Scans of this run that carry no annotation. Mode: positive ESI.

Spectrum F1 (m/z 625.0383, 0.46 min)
393.971|3
455.988|2
475.995|3
477.990|5
540.007|12
558.018|4
622.029|100
623.032|19

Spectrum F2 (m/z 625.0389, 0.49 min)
393.969|3
455.987|2
475.994|3
477.989|5
540.006|13
558.016|4
622.029|100
623.032|19

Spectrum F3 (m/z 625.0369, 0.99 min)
393.970|3
455.987|3
475.994|3
477.989|5
540.007|12
558.017|4
622.029|100
623.031|20

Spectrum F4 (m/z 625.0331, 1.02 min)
393.971|3
475.994|2
477.989|5
540.006|12
558.018|3
622.029|100
623.032|18

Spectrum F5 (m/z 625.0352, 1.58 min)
393.972|3
455.987|2
475.993|2
477.990|4
540.005|12
558.018|4
622.028|100
623.032|17

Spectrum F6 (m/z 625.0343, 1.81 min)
393.971|3
413.977|2
455.988|2
475.994|3
477.990|5
540.006|14
558.017|4
622.029|100
623.031|18

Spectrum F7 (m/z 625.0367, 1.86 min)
393.970|3
455.986|2
475.994|2
477.989|5
540.006|12
558.017|4
622.029|100
623.032|19

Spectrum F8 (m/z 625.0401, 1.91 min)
455.990|2
475.995|3
477.990|4
540.006|12
558.016|4
622.028|100
623.032|18

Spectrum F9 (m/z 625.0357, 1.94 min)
393.970|3
455.989|2
475.993|3
477.989|5
540.006|12
558.016|4
622.029|100
623.033|19

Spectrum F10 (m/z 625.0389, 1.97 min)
393.970|2
455.986|2
475.995|2
477.989|5
540.006|12
558.017|4
622.029|100
623.032|19

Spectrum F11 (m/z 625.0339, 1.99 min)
393.970|3
455.988|2
475.994|2
477.990|4
540.005|11
558.017|4
622.029|100
623.032|20

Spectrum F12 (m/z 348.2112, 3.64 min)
84.080|10
166.156|5
184.171|100
185.173|11
348.208|7

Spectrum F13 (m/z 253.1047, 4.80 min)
121.029|39
149.060|100
150.062|7
177.091|4
205.122|24

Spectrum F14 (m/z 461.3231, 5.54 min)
109.102|5
111.085|4
133.099|4
157.102|4
160.123|4
173.136|5
177.160|4
251.181|4
253.197|11
271.208|11
287.202|12
289.218|6
376.257|4
395.290|3
398.240|6
399.232|3
413.305|4
414.204|33
415.214|7
432.219|100
433.219|26
434.223|5
441.298|5

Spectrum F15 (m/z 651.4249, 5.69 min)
123.043|9
135.082|5
398.249|5
437.195|6
651.427|100

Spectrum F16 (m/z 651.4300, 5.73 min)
119.087|5
398.245|5
437.194|97
438.197|11
439.202|5
651.430|100

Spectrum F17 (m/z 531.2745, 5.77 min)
91.056|2
107.087|3
111.045|2
119.086|100
120.089|11
133.065|14
135.081|6
263.128|8

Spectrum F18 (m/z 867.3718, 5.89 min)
437.192|53
438.197|16
451.236|4
453.168|100
454.174|25
455.169|13
701.288|6

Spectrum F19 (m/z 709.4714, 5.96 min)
123.045|3
123.079|5
237.124|3
295.148|3
381.195|3
437.193|25
438.195|9
709.472|100

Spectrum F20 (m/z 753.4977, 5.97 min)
227.122|5
339.198|4
359.218|7
365.156|4
437.195|39
438.194|13
753.499|100

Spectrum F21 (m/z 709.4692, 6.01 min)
123.043|4
295.155|5
437.196|8
451.203|5
709.470|100

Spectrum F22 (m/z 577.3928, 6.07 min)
251.120|5
301.019|3
479.285|4
533.354|4
577.391|100

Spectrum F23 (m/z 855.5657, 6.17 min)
123.042|5
855.564|100

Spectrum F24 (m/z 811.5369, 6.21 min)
437.195|3
811.540|100

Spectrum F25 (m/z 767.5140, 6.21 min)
385.184|3
767.514|100

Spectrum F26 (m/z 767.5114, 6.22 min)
133.086|2
344.953|2
437.200|2
767.513|100

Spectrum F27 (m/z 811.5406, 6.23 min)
811.537|100

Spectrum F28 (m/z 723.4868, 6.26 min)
209.079|3
723.488|100

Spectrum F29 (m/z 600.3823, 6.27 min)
89.060|6
123.082|5
133.085|6
177.087|6
182.964|4
443.209|4
597.360|4
600.376|100

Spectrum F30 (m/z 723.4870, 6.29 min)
103.075|2
179.101|2
267.116|3
437.191|2
478.318|2
499.285|2
721.417|2
723.485|100

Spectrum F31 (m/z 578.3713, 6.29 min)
89.061|7
123.041|5
159.137|4
235.132|5
395.170|4
475.269|4
477.298|7
493.264|17
494.272|8
511.280|10
512.279|13
519.300|4
529.283|46
530.284|18
539.266|14
547.292|39
548.297|11
557.281|31
558.288|9
575.294|4
575.848|4
578.365|100

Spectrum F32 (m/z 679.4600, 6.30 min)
123.041|3
197.072|2
209.077|2
295.152|2
499.281|4
644.417|2
659.237|2
679.460|100

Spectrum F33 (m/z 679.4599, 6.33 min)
123.041|4
477.300|2
499.269|2
679.459|100

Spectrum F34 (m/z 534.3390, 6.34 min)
133.084|7
243.047|5
283.207|5
313.170|4
477.299|20
499.283|27
500.283|11
501.286|4
529.285|5
534.339|100

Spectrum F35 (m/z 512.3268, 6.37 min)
103.075|3
133.088|5
147.117|3
153.055|4
179.105|4
197.080|4
237.107|5
351.180|7
437.303|5
468.276|4
509.806|4
512.322|100

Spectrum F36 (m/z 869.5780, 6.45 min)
123.042|3
137.057|4
644.016|3
869.581|100

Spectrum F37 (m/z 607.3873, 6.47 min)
89.060|12
123.044|6
133.084|6
145.123|7
181.081|4
191.067|4
193.092|4
237.108|4
605.328|5
605.386|4
607.385|100

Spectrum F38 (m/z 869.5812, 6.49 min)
123.044|4
267.124|4
760.997|4
867.521|4
869.579|100

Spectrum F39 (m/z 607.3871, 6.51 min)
123.042|3
127.080|4
134.090|3
311.146|4
329.201|7
330.207|4
353.201|5
449.266|3
607.386|100

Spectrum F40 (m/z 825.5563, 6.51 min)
123.041|2
341.219|2
825.555|100

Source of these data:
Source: Rhinoceros unicornis
Instrument: maXis
Preparation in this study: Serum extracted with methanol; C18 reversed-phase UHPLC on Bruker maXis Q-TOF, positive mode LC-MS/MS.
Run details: treatment: undigested; extract: methanol; material: serum
Project: SD Zoo - Rhino serum - 2020
